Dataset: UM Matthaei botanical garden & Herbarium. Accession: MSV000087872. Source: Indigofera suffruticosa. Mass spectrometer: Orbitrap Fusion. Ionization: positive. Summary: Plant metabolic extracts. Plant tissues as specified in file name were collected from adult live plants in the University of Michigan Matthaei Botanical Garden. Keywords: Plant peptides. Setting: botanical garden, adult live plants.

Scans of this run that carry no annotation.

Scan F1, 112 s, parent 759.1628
(58.0842 4)
(98.1349 5)
(243.0165 8)
(255.2172 5)
(261.0275 50)
(279.0386 17)
(291.0381 13)
(321.0498 42)
(333.0511 8)
(336.9333 10)
(336.9679 11)
(337.0090 7)
(351.0598 15)
(381.0700 34)
(399.0813 21)
(417.0470 100)
(435.0587 6)
(441.0920 87)
(707.5071 6)
(746.4474 11)

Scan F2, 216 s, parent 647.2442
(82.9375 6)
(163.0398 9)
(179.9497 5)
(196.2295 4)
(201.1024 52)
(225.1024 8)
(307.0795 4)
(307.6944 5)
(325.0934 8)
(335.1389 100)
(336.8592 9)
(336.8943 7)
(363.1334 19)
(386.8525 5)
(414.7090 5)
(497.1902 14)
(507.1787 6)
(525.1852 29)
(647.2426 38)

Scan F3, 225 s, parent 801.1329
(82.8689 5)
(116.0175 4)
(366.9926 9)
(390.9929 19)
(409.0044 15)
(445.0038 7)
(463.0143 6)
(493.0242 100)
(639.0805 7)
(640.4104 5)
(655.0771 25)

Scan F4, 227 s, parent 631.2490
(70.0659 3)
(147.0442 15)
(163.0392 3)
(176.1071 5)
(177.0983 3)
(201.1022 100)
(225.1023 13)
(250.0855 3)
(291.0861 8)
(303.1498 5)
(309.0965 8)
(319.1443 58)
(335.1389 16)
(336.8697 4)
(347.1389 56)
(363.1324 5)
(481.1974 23)
(491.1831 7)
(509.1912 41)
(525.1844 7)
(603.2554 4)
(631.2493 42)

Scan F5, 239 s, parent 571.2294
(70.0659 8)
(100.0709 3)
(137.0597 3)
(147.0441 13)
(176.1068 8)
(201.1022 100)
(225.1029 16)
(250.0869 6)
(266.9008 4)
(281.1326 3)
(291.0861 10)
(309.0956 7)
(319.1446 36)
(347.1394 64)
(365.1481 6)
(474.0672 3)
(481.1955 7)
(491.1822 8)
(509.1927 57)
(543.2383 5)
(571.2290 62)

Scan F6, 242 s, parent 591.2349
(70.0658 11)
(200.0942 3)
(201.1023 100)
(591.2338 19)

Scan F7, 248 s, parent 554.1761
(70.0658 61)
(82.9221 1)
(83.0604 2)
(112.0872 25)
(123.0438 2)
(180.9770 1)
(233.0905 2)
(250.1185 18)
(384.1552 12)
(554.1765 100)

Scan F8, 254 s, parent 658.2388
(70.0659 8)
(147.0441 19)
(172.0391 3)
(176.1071 12)
(201.1022 100)
(205.0469 2)
(225.1023 19)
(250.0866 3)
(291.0865 8)
(303.1483 4)
(309.0969 7)
(319.1440 57)
(347.1390 51)
(461.1827 2)
(471.0898 5)
(481.1980 19)
(491.1136 2)
(491.1809 7)
(509.1922 42)
(617.1486 3)
(658.2403 40)

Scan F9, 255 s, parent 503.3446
(70.0658 1)
(76.0511 1)
(158.0921 2)
(159.0876 1)
(160.0714 1)
(175.1186 1)
(177.0980 6)
(201.1021 2)
(294.1681 1)
(296.1855 4)
(299.0617 1)
(353.2180 1)
(369.2136 1)
(371.2289 12)
(374.2309 2)
(392.2400 2)
(409.2447 1)
(410.2535 2)
(449.2767 4)
(467.2858 12)
(485.2964 16)
(503.3491 100)

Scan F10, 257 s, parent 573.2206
(70.0658 100)
(81.9079 2)
(82.9372 2)
(112.0872 47)
(167.0340 7)
(186.0911 4)
(201.1023 35)
(227.1292 8)
(228.1134 8)
(245.1395 97)
(336.8475 3)
(336.8795 3)
(378.9498 3)
(437.4391 2)
(573.2148 42)

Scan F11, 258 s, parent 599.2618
(70.0658 6)
(101.0317 5)
(101.8587 5)
(147.0441 23)
(173.0792 5)
(176.1058 5)
(201.1020 100)
(219.2717 4)
(225.1027 13)
(289.0621 5)
(291.0867 10)
(303.0502 6)
(309.0982 9)
(319.1435 45)
(336.8372 7)
(347.1380 70)
(365.1484 7)
(481.1970 11)
(491.1845 12)
(499.9412 5)
(509.1919 72)
(599.2593 68)

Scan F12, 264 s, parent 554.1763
(70.0658 47)
(112.0872 21)
(123.0448 1)
(191.0695 1)
(201.1010 1)
(250.1182 16)
(325.1090 1)
(384.1551 8)
(432.2105 1)
(554.1769 100)

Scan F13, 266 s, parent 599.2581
(70.0657 5)
(77.9728 3)
(147.0440 21)
(167.0333 7)
(176.1066 6)
(201.1021 100)
(205.0470 31)
(225.1022 15)
(250.0872 5)
(250.1152 4)
(254.1529 4)
(256.2338 4)
(291.0860 5)
(305.3128 4)
(309.0980 8)
(319.1434 73)
(347.1386 73)
(365.1473 5)
(481.1964 38)
(491.1809 8)
(509.1915 40)
(599.2603 33)

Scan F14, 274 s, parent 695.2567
(70.0658 100)
(77.0996 3)
(85.0288 5)
(112.0872 43)
(201.1009 4)
(219.2008 4)
(227.0438 4)
(287.0551 22)
(345.1349 8)
(363.1453 11)
(381.1559 10)
(387.0699 12)
(400.1487 18)
(461.2459 5)
(533.2057 7)
(674.1662 5)
(695.2541 91)

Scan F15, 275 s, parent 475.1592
(70.0658 13)
(189.0520 2)
(201.1021 11)
(250.0810 21)
(251.0885 2)
(360.1341 3)
(388.1291 7)
(413.1971 4)
(447.2025 100)
(457.1868 41)

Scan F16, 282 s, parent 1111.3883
(83.0499 4)
(85.0289 10)
(111.0444 4)
(129.0550 2)
(149.0964 3)
(167.1068 7)
(189.0759 3)
(191.1062 9)
(209.1171 10)
(261.1126 3)
(287.0549 100)
(301.1436 2)
(319.1548 3)
(337.1643 27)
(355.1754 7)
(641.2208 7)

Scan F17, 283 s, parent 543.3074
(70.0659 20)
(91.0465 3)
(110.0695 3)
(114.0662 3)
(132.0452 3)
(132.0768 7)
(153.0185 4)
(196.0765 4)
(200.0945 19)
(201.1021 100)
(210.0925 3)
(250.1226 7)
(286.1438 11)
(287.9089 3)
(288.2853 3)
(380.9608 15)
(516.2775 3)
(525.2931 13)
(543.3106 68)

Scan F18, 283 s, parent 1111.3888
(83.0497 3)
(85.0289 13)
(111.0444 5)
(167.1062 6)
(189.0764 4)
(191.1062 6)
(207.1009 4)
(209.1172 12)
(237.1144 3)
(259.1363 4)
(261.1114 4)
(287.0546 100)
(319.1541 4)
(337.1648 25)
(355.1759 6)
(437.2361 3)
(550.6041 3)
(641.2202 6)
(764.3464 4)
(870.0585 4)

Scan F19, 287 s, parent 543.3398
(70.0659 18)
(114.0664 43)
(132.0768 100)
(199.0872 13)
(200.0937 27)
(201.1023 65)
(212.1075 5)
(215.1140 7)
(250.1216 8)
(268.1319 5)
(286.1428 6)
(296.1873 12)
(348.1342 5)
(349.1359 6)
(363.2519 4)
(365.2654 9)
(376.2470 12)
(394.2578 10)
(397.2115 5)
(412.2687 5)
(507.3195 5)
(525.3193 31)

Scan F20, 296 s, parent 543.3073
(70.0658 11)
(86.0610 1)
(90.0426 1)
(114.0659 1)
(132.0770 2)
(167.0337 1)
(171.1002 1)
(201.1021 34)
(215.1139 8)
(233.1246 1)
(279.9905 1)
(325.9635 1)
(329.1860 9)
(352.0558 1)
(357.1788 2)
(380.9521 1)
(410.1109 2)
(455.0468 1)
(507.2870 2)
(515.3101 7)
(525.2996 3)
(543.3070 100)

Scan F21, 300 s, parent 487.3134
(139.1117 4)
(151.0752 4)
(155.1066 3)
(158.0923 4)
(160.0718 4)
(173.1173 5)
(177.0982 58)
(181.1217 3)
(189.1122 5)
(191.1068 5)
(193.1223 9)
(211.1328 40)
(223.1329 9)
(227.1275 6)
(247.2055 3)
(275.2007 13)
(293.2109 100)
(311.2216 44)
(329.2179 9)
(451.3304 3)
(469.3407 9)
(487.3114 20)

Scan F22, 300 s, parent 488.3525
(173.1171 6)
(177.0982 63)
(178.1022 17)
(193.1227 4)
(194.1261 3)
(211.1328 25)
(212.1361 23)
(223.1331 4)
(224.1361 4)
(227.1273 4)
(228.1309 4)
(275.2007 4)
(276.2040 12)
(293.2109 36)
(294.2145 100)
(311.2215 21)
(312.2249 58)
(326.1747 7)
(330.2207 5)
(452.3370 4)
(470.3481 9)
(488.3558 48)

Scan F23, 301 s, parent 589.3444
(74.0608 3)
(96.0562 2)
(120.0656 2)
(140.0455 14)
(158.0560 15)
(259.1036 100)
(589.3466 8)

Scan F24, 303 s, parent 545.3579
(96.0562 4)
(114.0665 19)
(132.0769 21)
(160.0724 2)
(177.0980 5)
(215.1139 77)
(233.1243 12)
(256.1552 4)
(365.2680 3)
(378.2658 2)
(396.2763 2)
(444.3090 2)
(527.3445 8)
(545.3502 100)

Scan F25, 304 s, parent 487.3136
(60.0569 3)
(151.0764 3)
(155.1071 3)
(160.0716 4)
(163.1124 3)
(165.1279 2)
(177.0983 32)
(189.1122 4)
(191.1069 4)
(193.1224 3)
(211.1326 11)
(223.1327 7)
(227.1275 6)
(256.1547 5)
(257.1897 3)
(275.2007 13)
(293.2110 100)
(311.2214 48)
(331.1970 9)
(376.2473 3)
(469.3000 8)
(487.3106 80)

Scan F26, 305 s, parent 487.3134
(71.0862 3)
(97.0651 2)
(99.0808 7)
(138.1277 2)
(139.1117 8)
(151.1118 6)
(155.1066 16)
(160.0717 3)
(165.1273 9)
(173.1173 6)
(177.0981 38)
(177.1272 3)
(193.1224 3)
(195.1379 9)
(211.1328 13)
(247.2051 2)
(257.1894 3)
(275.2004 19)
(293.2109 100)
(311.2215 70)
(469.3012 2)
(487.3123 71)

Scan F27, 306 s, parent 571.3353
(68.9375 2)
(124.8674 3)
(137.0597 4)
(158.0560 100)
(161.9202 3)
(167.0701 8)
(184.0735 6)
(197.1134 3)
(203.1053 3)
(268.8466 3)
(294.3036 3)
(296.1854 46)
(336.9220 4)
(378.2640 23)
(396.2741 19)
(396.9362 3)
(398.9173 3)
(453.2313 14)
(535.3152 7)
(553.3230 14)
(571.3361 31)

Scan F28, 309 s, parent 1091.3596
(85.0290 5)
(111.0445 4)
(133.0286 2)
(189.0909 93)
(287.0547 53)
(317.1382 100)
(335.1487 38)
(479.1895 3)
(497.2013 15)
(659.3221 4)

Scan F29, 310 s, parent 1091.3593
(85.0292 6)
(165.9258 5)
(189.0909 100)
(287.0547 51)
(289.1884 6)
(317.1388 93)
(335.1492 40)
(479.1896 8)
(497.1986 14)
(659.3264 22)
(945.3731 11)

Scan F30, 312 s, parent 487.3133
(83.0861 3)
(125.0962 3)
(151.0756 4)
(153.1275 3)
(158.0925 2)
(163.1116 3)
(177.0984 26)
(181.1227 5)
(189.1118 6)
(191.1070 7)
(193.1225 9)
(201.1020 5)
(209.1171 3)
(211.1329 23)
(223.1328 11)
(227.1279 10)
(247.2063 3)
(257.0923 2)
(275.2005 17)
(293.2111 92)
(311.2216 54)
(487.3144 100)

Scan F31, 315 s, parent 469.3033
(95.0860 4)
(107.0859 10)
(109.1016 3)
(117.0700 3)
(125.0967 5)
(133.1016 3)
(145.1011 3)
(149.0965 4)
(160.0716 3)
(177.0982 18)
(185.1325 6)
(187.1327 4)
(189.1121 13)
(203.1430 6)
(219.1744 8)
(257.1907 6)
(275.2006 36)
(293.2110 100)
(376.2480 3)
(433.2810 3)
(451.2880 7)
(469.3020 87)

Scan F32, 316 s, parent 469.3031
(107.0859 6)
(123.1167 2)
(125.0963 4)
(149.0964 2)
(171.1023 2)
(177.0979 10)
(181.1219 2)
(187.1328 5)
(189.1121 11)
(219.1747 2)
(257.1910 3)
(275.2005 27)
(293.2110 86)
(331.1974 4)
(376.2484 2)
(451.2844 8)
(469.3017 100)

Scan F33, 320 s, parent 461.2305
(70.0666 3)
(112.0873 2)
(120.0446 2)
(186.0914 6)
(228.1131 7)
(245.1396 100)
(341.1400 2)
(358.1658 4)
(376.1766 26)
(461.2257 12)

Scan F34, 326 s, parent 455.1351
(70.0658 14)
(112.0871 12)
(114.1028 25)
(194.0447 3)
(283.0960 2)
(290.1134 7)
(298.1071 10)
(307.1398 3)
(323.1024 31)
(351.1224 3)
(352.1541 12)
(369.1806 4)
(394.1759 29)
(411.2023 100)

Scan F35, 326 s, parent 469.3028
(76.0512 5)
(112.0511 2)
(120.0656 1)
(129.0771 1)
(131.0928 1)
(159.0876 6)
(160.0721 2)
(177.0982 14)
(257.1895 1)
(275.2002 2)
(293.2102 2)
(306.2064 11)
(355.2328 1)
(358.2375 9)
(376.2481 9)
(381.2493 27)
(393.2504 1)
(394.2588 14)
(421.2790 1)
(433.2796 19)
(451.2883 20)
(469.3015 100)

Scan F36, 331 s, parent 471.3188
(99.0809 3)
(151.1118 8)
(161.1325 2)
(177.0981 8)
(179.1430 3)
(277.2162 14)
(295.2267 100)
(471.3180 55)

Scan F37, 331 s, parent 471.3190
(151.1116 3)
(153.0547 2)
(177.0983 9)
(189.1119 3)
(277.2160 21)
(295.2267 100)
(337.1074 2)
(471.3179 40)

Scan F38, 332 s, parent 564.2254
(70.0658 3)
(86.0606 6)
(104.1079 3)
(118.9357 3)
(132.0446 4)
(161.1316 3)
(168.0811 3)
(172.0756 4)
(184.0753 20)
(186.0912 3)
(199.0865 11)
(200.0944 70)
(201.1013 4)
(217.0966 9)
(276.0895 5)
(299.1187 18)
(346.1185 25)
(347.1279 3)
(348.1345 31)
(461.1599 9)
(479.1714 100)
(564.2189 20)

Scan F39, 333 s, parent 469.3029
(76.0512 5)
(112.0505 2)
(129.0768 1)
(131.0926 1)
(159.0878 4)
(159.1166 1)
(160.0712 3)
(177.0983 12)
(257.1910 1)
(275.2013 2)
(306.2061 11)
(318.2062 1)
(355.2329 1)
(358.2375 7)
(376.2042 1)
(376.2481 11)
(381.2490 28)
(394.2586 12)
(421.2802 1)
(433.2797 19)
(451.2881 20)
(469.3007 100)

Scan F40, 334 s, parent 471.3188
(99.0808 3)
(151.1117 8)
(153.0546 2)
(177.0982 10)
(179.1429 3)
(277.2161 12)
(295.2267 100)
(337.1066 2)
(471.3174 48)

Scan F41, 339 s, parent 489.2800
(51.0212 2)
(56.0503 50)
(95.0854 2)
(99.0808 4)
(109.1014 2)
(120.0653 2)
(135.0763 4)
(139.1118 16)
(140.1070 3)
(151.1112 9)
(155.1064 4)
(173.1171 13)
(177.0978 3)
(179.0659 5)
(181.2250 2)
(261.0374 3)
(275.1980 7)
(293.2109 90)
(336.9662 4)
(409.2697 4)
(471.2671 12)
(489.2782 100)

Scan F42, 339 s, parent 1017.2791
(71.0500 3)
(85.0290 6)
(120.0446 19)
(129.0548 2)
(261.0653 4)
(369.0867 6)
(395.0673 3)
(428.0761 14)
(503.1241 2)
(529.1008 2)
(547.1135 100)

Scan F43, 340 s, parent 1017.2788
(85.0288 9)
(120.0445 19)
(175.7888 3)
(292.1340 3)
(428.0759 15)
(503.1265 4)
(547.1138 100)

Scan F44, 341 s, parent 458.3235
(109.0653 2)
(114.0665 7)
(116.0824 4)
(128.0707 2)
(134.0450 3)
(146.0923 18)
(175.1125 3)
(193.1220 6)
(211.1328 30)
(273.1859 2)
(291.1955 16)
(309.2067 8)
(344.2448 3)
(384.2492 100)
(414.1849 3)
(458.3245 58)

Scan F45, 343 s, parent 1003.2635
(85.0289 4)
(120.0445 24)
(261.0654 3)
(444.0710 17)
(563.1085 100)
(605.1177 2)
(695.1511 2)

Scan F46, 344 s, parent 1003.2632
(85.0289 5)
(120.0446 24)
(261.0660 4)
(369.0849 3)
(444.0721 12)
(519.1205 3)
(521.0995 2)
(563.1086 100)

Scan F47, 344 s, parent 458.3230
(69.0690 2)
(97.0632 3)
(114.0643 7)
(115.0735 9)
(116.0801 2)
(146.0902 13)
(181.1197 2)
(189.1100 2)
(193.1220 4)
(210.1235 5)
(211.1329 18)
(228.1320 2)
(258.1438 2)
(273.1852 4)
(291.1951 26)
(293.2104 3)
(309.2058 13)
(383.2784 4)
(384.2491 75)
(458.3241 100)

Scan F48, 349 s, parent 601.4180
(57.0343 6)
(113.0963 4)
(114.0664 94)
(188.1393 100)
(296.1855 22)
(378.2639 13)
(396.2740 9)
(409.2431 2)
(414.2845 9)
(509.3342 5)
(527.3438 57)
(601.4174 69)

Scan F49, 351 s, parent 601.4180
(105.1067 3)
(114.0664 83)
(163.1070 4)
(171.9155 4)
(183.0290 4)
(183.8188 3)
(188.1395 100)
(200.0955 4)
(256.1554 18)
(296.1854 10)
(378.2650 8)
(396.2748 14)
(463.4401 4)
(509.3361 5)
(527.3439 59)
(540.5022 4)
(575.1989 4)
(601.4235 55)

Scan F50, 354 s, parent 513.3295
(70.0658 2)
(71.0839 1)
(87.0556 1)
(114.0805 1)
(124.9776 2)
(144.0650 2)
(183.9694 2)
(186.1476 2)
(219.1098 3)
(256.1661 5)
(277.2167 10)
(295.2270 46)
(336.9231 3)
(367.8861 2)
(370.2700 69)
(513.3293 100)

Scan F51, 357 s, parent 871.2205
(71.0498 5)
(85.0288 10)
(120.0446 40)
(129.0546 3)
(210.2287 2)
(255.9232 2)
(261.0660 6)
(303.0490 3)
(336.9791 3)
(444.0728 18)
(509.5141 2)
(519.1199 4)
(521.0965 5)
(563.1088 100)
(746.4233 3)

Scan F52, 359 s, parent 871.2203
(71.0499 4)
(85.0288 9)
(120.0445 42)
(129.0544 3)
(261.0662 7)
(303.0499 3)
(369.0873 3)
(385.0824 2)
(413.0791 2)
(444.0719 19)
(519.1185 3)
(521.1006 4)
(545.0947 3)
(563.1086 100)

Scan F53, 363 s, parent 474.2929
(76.0511 19)
(112.0507 6)
(120.0655 3)
(129.0772 4)
(131.0928 5)
(159.0876 14)
(160.0717 7)
(177.0981 40)
(178.1023 9)
(280.2356 4)
(296.2302 3)
(363.2719 10)
(373.2400 3)
(380.2797 5)
(381.2826 59)
(398.2899 9)
(399.2931 100)
(426.3143 4)
(438.3163 7)
(439.2673 4)
(456.3275 28)
(457.2772 4)

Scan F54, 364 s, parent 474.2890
(76.0511 18)
(112.0508 5)
(120.0655 4)
(131.0927 4)
(135.0768 5)
(159.0880 11)
(160.0718 5)
(177.0983 27)
(178.1025 8)
(296.2299 10)
(311.2421 6)
(337.2206 6)
(355.2312 6)
(363.2714 8)
(373.2402 11)
(380.2790 5)
(381.2827 42)
(398.2900 7)
(399.2931 66)
(438.3148 5)
(456.3295 19)
(474.2857 100)

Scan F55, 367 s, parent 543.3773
(71.0498 3)
(114.0665 80)
(146.0924 100)
(380.2780 4)
(398.2903 43)
(469.2785 3)
(511.3489 56)
(525.3613 2)
(543.3783 59)

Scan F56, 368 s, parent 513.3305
(109.1019 2)
(147.1170 2)
(151.1117 5)
(161.1329 2)
(189.1113 2)
(219.1090 6)
(259.2049 3)
(277.2167 15)
(295.2268 100)
(336.9944 3)
(365.1203 6)
(370.2702 4)
(495.3156 2)
(513.3302 46)

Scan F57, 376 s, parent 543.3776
(114.0665 78)
(146.0924 100)
(337.0389 3)
(337.0741 2)
(380.2825 6)
(398.2905 36)
(469.2726 2)
(511.3486 53)
(543.3777 61)

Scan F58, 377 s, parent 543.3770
(114.0664 77)
(146.0924 100)
(380.2786 4)
(398.2898 36)
(511.3490 47)
(543.3765 65)

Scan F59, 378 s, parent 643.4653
(81.0699 2)
(90.8881 2)
(138.1021 3)
(140.1190 3)
(155.1432 3)
(156.1132 100)
(219.0556 3)
(230.1861 62)
(296.1858 8)
(378.2633 6)
(395.0427 3)
(414.2844 4)
(451.2921 5)
(528.6219 4)
(569.3910 39)
(614.3323 3)
(643.4667 44)

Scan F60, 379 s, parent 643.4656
(156.1133 100)
(165.9442 3)
(230.1861 56)
(267.9554 3)
(296.1867 7)
(364.8455 3)
(378.2659 6)
(569.3919 42)
(643.4650 41)

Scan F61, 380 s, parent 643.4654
(156.1132 100)
(230.1863 60)
(262.3239 3)
(263.2171 4)
(296.1870 8)
(338.8679 3)
(349.8227 4)
(357.0220 3)
(396.2747 5)
(569.3914 48)
(643.4644 42)

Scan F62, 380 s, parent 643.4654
(83.9697 5)
(156.1131 100)
(230.1859 55)
(296.1841 6)
(313.8351 5)
(336.9608 9)
(336.9973 12)
(337.0329 5)
(378.2612 6)
(396.2773 7)
(524.1240 6)
(569.3923 41)
(643.4659 32)

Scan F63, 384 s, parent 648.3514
(132.0467 4)
(178.8979 5)
(362.1441 5)
(500.2983 22)
(530.3192 6)
(563.2407 5)
(604.3616 100)
(648.3495 52)
